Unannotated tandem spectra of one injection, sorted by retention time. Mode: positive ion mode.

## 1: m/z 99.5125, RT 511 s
(97.0106, 999)
(88.0042, 437)
(98.0062, 234)
(89.0026, 147)
(83.9954, 56)

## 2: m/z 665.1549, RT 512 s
(117.0912, 999)
(108.0858, 481)
(87.0441, 405)
(115.0754, 377)
(175.1354, 363)
(99.0812, 217)
(233.1784, 181)
(663.5577, 166)
(101.0978, 131)
(166.1289, 88)

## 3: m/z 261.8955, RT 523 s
(261.8989, 999)
(135.0101, 806)
(234.9039, 741)
(215.8944, 661)
(125.0238, 644)
(243.8839, 612)
(148.9579, 548)
(210.8880, 548)
(150.1010, 532)
(153.0974, 532)

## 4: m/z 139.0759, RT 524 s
(139.0774, 999)
(116.9708, 166)
(126.9645, 122)
(121.9559, 82)
(95.0866, 74)
(91.9409, 63)

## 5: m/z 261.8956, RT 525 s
(202.8679, 999)
(233.8993, 727)
(251.9137, 673)
(238.8764, 630)
(235.9005, 597)
(141.1263, 532)
(204.8663, 456)
(111.0773, 445)
(204.0912, 445)
(243.8738, 391)

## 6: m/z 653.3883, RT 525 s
(337.1068, 999)
(653.3879, 727)
(338.1106, 166)
(313.2815, 69)
(315.1414, 67)
(208.9166, 65)
(81.0330, 62)
(231.0371, 62)
(171.1275, 56)
(326.0370, 56)

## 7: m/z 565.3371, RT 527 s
(565.3365, 999)
(265.2570, 201)
(282.2782, 139)
(95.0833, 93)
(331.1307, 82)
(137.1349, 76)
(281.2969, 76)
(327.3318, 76)
(245.2273, 71)
(119.0849, 67)

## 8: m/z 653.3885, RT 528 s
(337.1048, 999)
(653.3914, 905)
(338.1123, 370)
(651.5460, 110)
(315.1435, 82)
(365.1326, 80)
(262.2513, 74)
(165.0901, 67)
(235.1643, 67)
(287.1466, 65)

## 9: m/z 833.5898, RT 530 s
(117.0912, 999)
(563.3723, 994)
(81.0320, 939)
(447.2950, 759)
(186.1245, 754)
(215.1468, 640)
(206.1416, 588)
(175.1335, 582)
(679.4673, 524)
(157.1225, 498)

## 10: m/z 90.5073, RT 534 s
(88.0041, 999)
(89.0005, 317)
(78.9974, 97)

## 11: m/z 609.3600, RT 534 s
(609.3597, 999)
(359.1707, 101)
(127.1137, 81)
(135.1006, 73)
(460.3112, 64)
(292.9875, 63)
(81.0344, 60)
(159.1355, 59)
(287.1033, 59)
(133.9739, 54)

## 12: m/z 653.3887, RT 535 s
(653.3923, 999)
(337.1058, 850)
(338.1036, 175)
(651.5744, 79)
(309.2827, 70)
(561.5436, 59)
(97.1055, 47)
(375.2196, 46)
(615.3496, 43)
(636.5869, 43)

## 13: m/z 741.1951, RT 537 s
(299.0622, 999)
(429.0907, 537)
(149.0462, 509)
(300.0607, 382)
(359.0267, 350)
(167.0583, 349)
(225.0441, 320)
(239.0970, 277)
(355.0674, 253)
(267.0028, 236)

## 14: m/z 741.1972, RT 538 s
(299.0641, 999)
(300.0635, 298)
(281.0548, 287)
(359.0300, 263)
(149.0462, 256)
(167.0575, 235)
(415.0387, 230)
(225.0440, 220)
(503.1101, 209)
(301.0619, 201)

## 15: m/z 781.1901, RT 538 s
(781.1896, 999)
(264.2697, 483)
(693.9948, 462)
(225.0428, 422)
(430.0855, 270)
(371.1015, 256)
(373.1060, 241)
(299.0606, 237)
(283.0488, 227)
(361.0273, 204)

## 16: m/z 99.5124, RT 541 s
(88.0052, 999)
(97.0095, 674)
(78.9990, 486)
(98.0070, 258)

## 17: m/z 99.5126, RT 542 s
(97.0090, 999)
(88.0042, 613)
(98.0056, 177)
(78.9990, 136)
(93.0019, 91)
(84.9460, 68)
(81.0388, 61)

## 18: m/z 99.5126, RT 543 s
(97.0095, 999)
(88.0026, 340)
(89.0025, 194)
(98.0097, 187)
(93.0026, 118)

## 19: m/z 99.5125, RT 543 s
(97.0096, 999)
(88.0032, 221)
(98.0076, 191)
(89.0005, 118)
(78.9973, 108)

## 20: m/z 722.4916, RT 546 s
(495.2644, 999)
(663.4539, 956)
(439.2042, 659)
(383.1422, 612)
(327.0798, 455)
(664.4562, 396)
(607.3966, 329)
(496.2727, 275)
(440.2042, 265)
(251.0459, 252)

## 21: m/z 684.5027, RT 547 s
(117.0919, 999)
(175.1343, 546)
(108.0878, 458)
(99.0806, 366)
(115.0759, 290)
(101.0965, 256)
(664.6271, 222)
(233.1762, 207)
(87.0441, 164)
(157.1211, 142)

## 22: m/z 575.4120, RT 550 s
(117.0917, 999)
(108.0874, 581)
(81.0308, 451)
(137.1060, 331)
(195.1503, 286)
(87.0439, 212)
(175.1309, 202)
(233.1765, 169)
(563.3658, 149)
(115.0771, 146)

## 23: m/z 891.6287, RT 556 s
(81.0308, 999)
(101.0946, 965)
(186.1245, 948)
(737.5081, 874)
(99.0809, 806)
(175.1351, 796)
(505.3311, 759)
(117.0916, 738)
(244.1680, 718)
(447.3025, 671)

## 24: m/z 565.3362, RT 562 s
(565.3391, 999)
(282.2831, 175)
(310.3143, 160)
(299.3026, 76)
(151.1107, 54)
(327.3454, 52)
(309.3406, 49)
(311.3122, 49)
(306.1526, 45)
(121.0169, 42)

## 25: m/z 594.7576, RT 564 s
(117.0909, 999)
(137.1070, 768)
(108.0852, 681)
(310.3121, 556)
(87.0444, 411)
(175.1361, 345)
(309.3271, 311)
(327.3359, 297)
(186.1204, 293)
(81.0304, 270)

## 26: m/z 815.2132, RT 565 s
(355.0703, 999)
(299.0615, 653)
(239.0986, 443)
(356.0726, 397)
(167.0559, 298)
(359.0284, 251)
(240.0925, 227)
(149.0445, 185)
(175.1347, 185)
(357.0761, 179)

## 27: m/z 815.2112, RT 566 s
(355.0712, 999)
(299.0622, 550)
(239.0957, 415)
(149.0440, 257)
(356.0697, 215)
(359.0309, 209)
(285.0099, 203)
(225.0437, 200)
(429.0942, 196)
(167.0565, 192)

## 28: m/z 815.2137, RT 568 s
(355.0725, 999)
(299.0639, 685)
(239.0950, 544)
(264.2711, 343)
(149.0446, 336)
(356.0747, 303)
(225.0442, 296)
(285.0084, 252)
(167.0569, 235)
(267.0023, 223)

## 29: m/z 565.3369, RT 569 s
(565.3370, 999)
(282.2765, 102)
(310.3154, 100)
(563.5687, 90)
(311.3151, 69)
(563.3057, 62)
(327.3361, 58)
(563.5173, 55)
(170.0606, 51)
(281.2983, 51)

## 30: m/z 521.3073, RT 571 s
(521.3107, 999)
(299.0590, 192)
(223.0658, 72)
(101.0588, 66)
(226.0531, 42)
(362.9873, 39)
(170.0575, 38)
(167.0565, 36)
(416.0328, 29)
(199.0518, 28)

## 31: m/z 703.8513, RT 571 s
(117.0915, 999)
(175.1335, 377)
(115.0757, 307)
(108.0879, 270)
(137.1062, 211)
(87.0443, 194)
(99.0808, 175)
(101.0965, 123)
(365.1393, 108)
(233.1770, 98)

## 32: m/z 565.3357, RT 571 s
(565.3370, 999)
(310.3099, 154)
(282.2808, 86)
(550.5529, 72)
(308.2915, 69)
(281.2983, 53)
(284.2936, 51)
(309.3257, 32)
(327.3619, 32)
(155.0360, 31)

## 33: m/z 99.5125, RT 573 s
(97.0101, 999)
(78.9982, 544)
(98.0053, 172)
(88.0033, 129)
(84.9482, 121)
(89.0014, 118)

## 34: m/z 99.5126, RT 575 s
(88.0026, 999)
(98.0060, 706)
(97.0103, 413)
(89.0014, 327)
(83.9988, 310)

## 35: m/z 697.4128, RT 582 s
(697.4176, 999)
(694.4759, 55)
(148.0644, 47)
(287.1074, 46)
(108.0838, 42)
(227.0929, 40)
(387.2789, 38)
(81.0694, 37)
(190.9095, 37)
(379.0412, 37)

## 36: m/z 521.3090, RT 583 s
(521.3098, 999)
(299.0600, 124)
(199.0549, 82)
(223.0777, 70)
(283.0294, 69)
(168.0688, 68)
(281.0478, 63)
(226.0644, 58)
(301.0599, 56)
(101.0620, 55)

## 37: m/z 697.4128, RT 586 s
(697.4133, 999)
(132.1037, 98)
(551.5108, 52)
(139.0729, 50)
(285.0128, 47)
(115.0792, 46)
(117.0898, 44)
(306.7994, 43)
(337.1629, 42)
(695.4005, 39)

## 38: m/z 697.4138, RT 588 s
(697.4176, 999)
(199.0612, 70)
(379.8049, 65)
(271.1512, 58)
(176.7927, 51)
(482.1834, 50)
(292.9317, 48)
(319.0179, 45)
(148.0035, 43)
(215.1794, 41)

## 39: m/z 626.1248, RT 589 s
(117.0912, 999)
(108.0866, 712)
(233.1778, 482)
(115.0772, 418)
(87.0443, 328)
(175.1346, 275)
(101.0946, 273)
(99.0776, 223)
(118.0956, 223)
(623.0336, 215)

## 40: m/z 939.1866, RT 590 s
(108.0865, 999)
(117.0910, 879)
(175.1333, 676)
(233.1758, 499)
(99.0803, 416)
(137.1062, 336)
(115.0744, 334)
(118.0953, 285)
(291.2178, 251)
(101.0871, 223)

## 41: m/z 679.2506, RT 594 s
(365.1396, 999)
(337.1037, 591)
(366.1482, 215)
(338.1163, 116)
(234.1937, 112)
(158.1331, 107)
(195.1565, 107)
(676.4619, 103)
(196.0995, 93)
(439.2869, 93)

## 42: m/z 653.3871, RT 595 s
(653.3874, 999)
(337.1044, 587)
(108.0865, 183)
(338.1075, 166)
(264.2655, 122)
(175.1376, 63)
(632.6249, 55)
(81.0315, 52)
(265.2765, 49)
(229.1138, 47)

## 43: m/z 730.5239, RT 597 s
(117.0907, 999)
(175.1337, 724)
(195.1481, 513)
(99.0810, 484)
(115.0770, 462)
(81.0320, 356)
(108.0849, 344)
(157.1271, 327)
(87.0439, 323)
(563.3782, 262)

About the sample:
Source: Homo sapiens
Instrument: maXis
Sample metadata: clinical group: rotavirus vaccine non-responder; extract: ethanol extraction; material: stool; recent antibiotic use: <1 month
Study: CMI - UVA Fecal Metabolomics 10.11.2018
Repository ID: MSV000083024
